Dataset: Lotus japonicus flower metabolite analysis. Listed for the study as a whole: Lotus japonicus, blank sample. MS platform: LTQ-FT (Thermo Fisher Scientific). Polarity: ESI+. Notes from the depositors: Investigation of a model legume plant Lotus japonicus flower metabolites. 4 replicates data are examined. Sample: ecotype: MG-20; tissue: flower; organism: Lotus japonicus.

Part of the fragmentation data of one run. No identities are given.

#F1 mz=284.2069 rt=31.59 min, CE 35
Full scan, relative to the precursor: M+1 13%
<mass>239.100 240.185</mass>
<relInt>100 9</relInt>

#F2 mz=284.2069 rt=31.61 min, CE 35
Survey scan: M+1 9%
<mass>239.099 240.089</mass>
<relInt>100 9</relInt>

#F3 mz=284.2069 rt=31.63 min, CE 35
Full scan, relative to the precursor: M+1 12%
<mass>239.161 240.258</mass>
<relInt>100 9</relInt>

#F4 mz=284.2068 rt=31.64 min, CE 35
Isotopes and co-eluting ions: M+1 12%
<mass>239.106 240.164</mass>
<relInt>100 8</relInt>

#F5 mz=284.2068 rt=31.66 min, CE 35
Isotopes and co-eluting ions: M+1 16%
<mass>239.118 240.202</mass>
<relInt>100 8</relInt>

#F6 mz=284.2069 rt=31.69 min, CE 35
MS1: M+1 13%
<mass>239.095 240.185</mass>
<relInt>100 7</relInt>

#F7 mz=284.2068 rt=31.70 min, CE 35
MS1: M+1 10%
<mass>239.062 240.104</mass>
<relInt>100 8</relInt>

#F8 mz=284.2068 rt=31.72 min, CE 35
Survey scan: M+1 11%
<mass>239.106 240.131</mass>
<relInt>100 9</relInt>

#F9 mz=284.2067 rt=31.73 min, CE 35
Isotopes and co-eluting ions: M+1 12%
<mass>239.139 240.194</mass>
<relInt>100 9</relInt>

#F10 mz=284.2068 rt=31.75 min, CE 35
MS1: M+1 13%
<mass>239.160 240.138</mass>
<relInt>100 8</relInt>

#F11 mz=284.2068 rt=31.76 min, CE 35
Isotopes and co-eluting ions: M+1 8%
<mass>239.148 240.241</mass>
<relInt>100 8</relInt>

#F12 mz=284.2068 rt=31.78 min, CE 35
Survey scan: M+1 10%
<mass>239.123 240.139</mass>
<relInt>100 7</relInt>

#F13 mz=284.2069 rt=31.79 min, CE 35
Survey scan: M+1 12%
<mass>239.068 240.187</mass>
<relInt>100 8</relInt>

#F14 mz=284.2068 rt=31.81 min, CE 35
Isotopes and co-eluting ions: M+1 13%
<mass>239.073 240.187</mass>
<relInt>100 9</relInt>

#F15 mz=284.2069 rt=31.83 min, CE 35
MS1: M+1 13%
<mass>239.108 240.101</mass>
<relInt>100 8</relInt>

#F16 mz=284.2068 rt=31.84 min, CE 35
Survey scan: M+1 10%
<mass>239.126 240.135</mass>
<relInt>100 9</relInt>

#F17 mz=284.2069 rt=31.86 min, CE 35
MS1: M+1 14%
<mass>239.155 240.171</mass>
<relInt>100 7</relInt>

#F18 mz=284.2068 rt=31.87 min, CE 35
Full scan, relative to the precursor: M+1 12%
<mass>239.162 240.168</mass>
<relInt>100 9</relInt>

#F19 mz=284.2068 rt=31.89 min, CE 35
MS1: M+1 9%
<mass>239.137 240.211</mass>
<relInt>100 8</relInt>

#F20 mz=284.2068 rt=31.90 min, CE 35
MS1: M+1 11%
<mass>239.138 240.157</mass>
<relInt>100 7</relInt>

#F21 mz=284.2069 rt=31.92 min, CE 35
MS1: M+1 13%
<mass>239.177 240.149</mass>
<relInt>100 8</relInt>

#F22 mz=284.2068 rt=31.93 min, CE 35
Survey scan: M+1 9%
<mass>239.163 240.159</mass>
<relInt>100 7</relInt>

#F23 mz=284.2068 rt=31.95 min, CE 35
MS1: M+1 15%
<mass>239.112 240.082</mass>
<relInt>100 8</relInt>

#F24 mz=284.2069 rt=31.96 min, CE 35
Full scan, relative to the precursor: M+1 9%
<mass>239.095 240.091</mass>
<relInt>100 7</relInt>

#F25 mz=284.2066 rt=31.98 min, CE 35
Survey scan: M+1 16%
<mass>239.117 240.202</mass>
<relInt>100 8</relInt>

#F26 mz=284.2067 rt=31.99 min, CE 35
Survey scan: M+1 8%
<mass>239.154 240.261</mass>
<relInt>100 8</relInt>

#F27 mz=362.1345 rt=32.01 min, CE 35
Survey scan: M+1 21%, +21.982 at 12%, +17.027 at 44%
<mass>231.047 257.070 159.059 232.045 185.029 344.069 187.079 316.054</mass>
<relInt>100 27 16 12 10 8 8 5</relInt>

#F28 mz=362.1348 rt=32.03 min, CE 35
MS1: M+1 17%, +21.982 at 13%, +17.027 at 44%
<mass>231.078 257.080 159.092 232.139 185.049 344.052 187.078 316.067</mass>
<relInt>100 26 15 11 10 9 8 6</relInt>

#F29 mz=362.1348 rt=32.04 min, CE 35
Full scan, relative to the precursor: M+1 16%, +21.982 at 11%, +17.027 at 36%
<mass>231.084 257.107 159.142 232.120 185.146 344.013 187.176 316.014</mass>
<relInt>100 26 16 11 9 9 7 5</relInt>

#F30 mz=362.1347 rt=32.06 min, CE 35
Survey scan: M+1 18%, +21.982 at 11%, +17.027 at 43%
<mass>231.115 257.075 159.029 185.042 232.140 344.090 187.190 316.056</mass>
<relInt>100 24 17 12 9 8 7 6</relInt>

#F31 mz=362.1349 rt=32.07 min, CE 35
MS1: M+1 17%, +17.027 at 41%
<mass>231.083 257.022 159.113 185.079 232.112 344.070 187.103 316.114</mass>
<relInt>100 26 17 11 11 9 8 6</relInt>

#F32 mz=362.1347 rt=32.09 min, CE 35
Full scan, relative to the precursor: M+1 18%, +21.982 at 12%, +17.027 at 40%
<mass>231.084 257.084 159.035 344.062 185.139 232.182 187.158 316.115</mass>
<relInt>100 26 16 10 10 9 8 6</relInt>

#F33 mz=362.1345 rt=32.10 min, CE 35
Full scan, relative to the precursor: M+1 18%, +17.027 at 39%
<mass>231.083 257.120 159.173 232.106 344.061 185.118 187.175 316.052</mass>
<relInt>100 24 17 9 9 9 7 6</relInt>

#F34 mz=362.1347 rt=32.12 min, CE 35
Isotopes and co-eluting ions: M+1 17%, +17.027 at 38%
<mass>231.089 257.098 159.109 232.188 185.058 344.089 187.198 316.094</mass>
<relInt>100 27 16 10 10 8 8 6</relInt>

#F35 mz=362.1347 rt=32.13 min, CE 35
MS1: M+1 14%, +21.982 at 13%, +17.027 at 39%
<mass>231.120 257.103 159.083 232.131 344.104 185.058 187.043 316.130</mass>
<relInt>100 24 17 11 10 10 9 6</relInt>

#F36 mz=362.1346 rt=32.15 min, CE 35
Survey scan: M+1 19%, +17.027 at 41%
<mass>231.070 257.161 159.111 232.087 185.062 344.103 187.171 316.086</mass>
<relInt>100 27 15 11 9 8 7 5</relInt>

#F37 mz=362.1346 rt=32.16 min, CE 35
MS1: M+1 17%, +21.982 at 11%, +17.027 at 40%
<mass>231.121 257.047 159.058 232.105 185.093 344.130 187.033 316.084</mass>
<relInt>100 24 15 10 10 9 7 5</relInt>

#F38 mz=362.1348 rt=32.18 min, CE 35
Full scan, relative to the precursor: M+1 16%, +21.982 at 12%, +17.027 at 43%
<mass>231.111 257.118 159.066 185.180 232.217 344.118 187.029 316.129</mass>
<relInt>100 27 19 13 12 10 8 6</relInt>

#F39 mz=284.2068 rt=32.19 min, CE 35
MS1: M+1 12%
<mass>239.146 240.053</mass>
<relInt>100 8</relInt>

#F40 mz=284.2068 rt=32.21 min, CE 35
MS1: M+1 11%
<mass>239.098 240.066</mass>
<relInt>100 8</relInt>

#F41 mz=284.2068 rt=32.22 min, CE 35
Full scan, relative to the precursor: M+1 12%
<mass>239.150 240.233</mass>
<relInt>100 8</relInt>

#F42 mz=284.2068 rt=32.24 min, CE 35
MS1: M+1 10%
<mass>239.113 240.086</mass>
<relInt>100 9</relInt>

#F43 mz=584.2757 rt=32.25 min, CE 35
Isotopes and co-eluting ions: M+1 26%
<mass>420.336 438.293 421.306 439.369</mass>
<relInt>100 80 24 21</relInt>

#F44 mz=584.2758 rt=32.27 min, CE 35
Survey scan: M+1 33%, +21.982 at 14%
<mass>420.359 438.294 439.385 421.432</mass>
<relInt>100 79 24 23</relInt>

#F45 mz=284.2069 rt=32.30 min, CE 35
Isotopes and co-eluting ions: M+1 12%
<mass>239.133 240.074</mass>
<relInt>100 10</relInt>

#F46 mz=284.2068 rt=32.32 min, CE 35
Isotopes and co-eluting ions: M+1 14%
<mass>239.148 240.245</mass>
<relInt>100 9</relInt>

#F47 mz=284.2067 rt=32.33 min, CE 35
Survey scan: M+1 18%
<mass>239.165 240.150</mass>
<relInt>100 7</relInt>

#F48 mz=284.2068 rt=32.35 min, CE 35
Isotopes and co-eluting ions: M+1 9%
<mass>239.118 240.178</mass>
<relInt>100 7</relInt>

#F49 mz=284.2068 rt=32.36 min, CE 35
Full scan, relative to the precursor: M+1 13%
<mass>239.124 240.185</mass>
<relInt>100 9</relInt>

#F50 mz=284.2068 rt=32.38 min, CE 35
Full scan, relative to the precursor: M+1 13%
<mass>239.112 240.177</mass>
<relInt>100 9</relInt>

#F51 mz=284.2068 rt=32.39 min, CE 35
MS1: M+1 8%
<mass>239.178 240.222</mass>
<relInt>100 8</relInt>

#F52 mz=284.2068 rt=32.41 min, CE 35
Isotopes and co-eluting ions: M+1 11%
<mass>239.132 240.067</mass>
<relInt>100 8</relInt>

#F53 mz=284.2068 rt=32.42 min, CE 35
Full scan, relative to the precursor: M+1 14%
<mass>239.149 240.077</mass>
<relInt>100 9</relInt>

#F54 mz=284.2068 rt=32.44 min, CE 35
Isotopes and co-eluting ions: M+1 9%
<mass>239.124 240.166</mass>
<relInt>100 8</relInt>

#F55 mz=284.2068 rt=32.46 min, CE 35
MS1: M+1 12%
<mass>239.135 240.159</mass>
<relInt>100 9</relInt>

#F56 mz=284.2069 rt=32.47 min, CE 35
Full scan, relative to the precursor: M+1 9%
<mass>239.111 240.079</mass>
<relInt>100 9</relInt>

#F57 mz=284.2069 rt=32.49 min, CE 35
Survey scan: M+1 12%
<mass>239.126 240.063</mass>
<relInt>100 9</relInt>

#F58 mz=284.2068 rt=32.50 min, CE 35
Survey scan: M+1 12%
<mass>239.100 240.204</mass>
<relInt>100 8</relInt>

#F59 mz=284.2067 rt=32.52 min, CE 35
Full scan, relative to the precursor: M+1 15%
<mass>239.064 240.173</mass>
<relInt>100 9</relInt>

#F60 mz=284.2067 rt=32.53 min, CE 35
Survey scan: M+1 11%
<mass>239.156 240.238</mass>
<relInt>100 8</relInt>

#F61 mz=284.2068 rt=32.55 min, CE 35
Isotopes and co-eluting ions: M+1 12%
<mass>239.091 240.199</mass>
<relInt>100 7</relInt>

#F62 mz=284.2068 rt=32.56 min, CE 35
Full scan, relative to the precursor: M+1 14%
<mass>239.080 240.181</mass>
<relInt>100 8</relInt>

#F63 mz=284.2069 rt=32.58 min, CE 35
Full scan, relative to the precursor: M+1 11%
<mass>239.074 240.225</mass>
<relInt>100 7</relInt>

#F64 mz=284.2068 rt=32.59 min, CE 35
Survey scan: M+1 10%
<mass>239.106 240.100</mass>
<relInt>100 7</relInt>

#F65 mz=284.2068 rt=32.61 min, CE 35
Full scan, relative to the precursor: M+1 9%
<mass>239.152 240.126</mass>
<relInt>100 7</relInt>

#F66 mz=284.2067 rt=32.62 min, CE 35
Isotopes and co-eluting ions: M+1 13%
<mass>239.085 240.132</mass>
<relInt>100 8</relInt>

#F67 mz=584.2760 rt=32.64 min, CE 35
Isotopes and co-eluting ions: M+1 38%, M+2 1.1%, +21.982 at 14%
<mass>420.224 438.207 421.257 439.310</mass>
<relInt>100 60 27 14</relInt>

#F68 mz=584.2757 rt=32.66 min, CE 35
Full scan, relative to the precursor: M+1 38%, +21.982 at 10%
<mass>420.346 438.312 421.349 439.284</mass>
<relInt>100 53 23 13</relInt>

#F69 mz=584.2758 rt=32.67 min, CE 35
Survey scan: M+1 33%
<mass>420.306 438.205 421.336 439.260</mass>
<relInt>100 58 25 15</relInt>

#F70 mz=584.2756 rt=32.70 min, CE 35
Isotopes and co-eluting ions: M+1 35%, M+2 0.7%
<mass>420.250 438.230 421.246 439.282</mass>
<relInt>100 57 27 16</relInt>

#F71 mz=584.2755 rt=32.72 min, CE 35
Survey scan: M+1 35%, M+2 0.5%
<mass>420.305 438.267 421.310 439.321</mass>
<relInt>100 54 27 15</relInt>

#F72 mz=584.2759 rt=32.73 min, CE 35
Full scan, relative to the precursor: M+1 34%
<mass>420.318 438.273 421.366 439.378</mass>
<relInt>100 55 25 14</relInt>

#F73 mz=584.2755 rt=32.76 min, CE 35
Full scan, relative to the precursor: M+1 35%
<mass>420.287 438.286 421.324 439.363</mass>
<relInt>100 52 27 14</relInt>

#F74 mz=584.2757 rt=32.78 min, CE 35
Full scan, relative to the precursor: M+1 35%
<mass>420.287 438.269 421.340 439.306</mass>
<relInt>100 54 26 15</relInt>
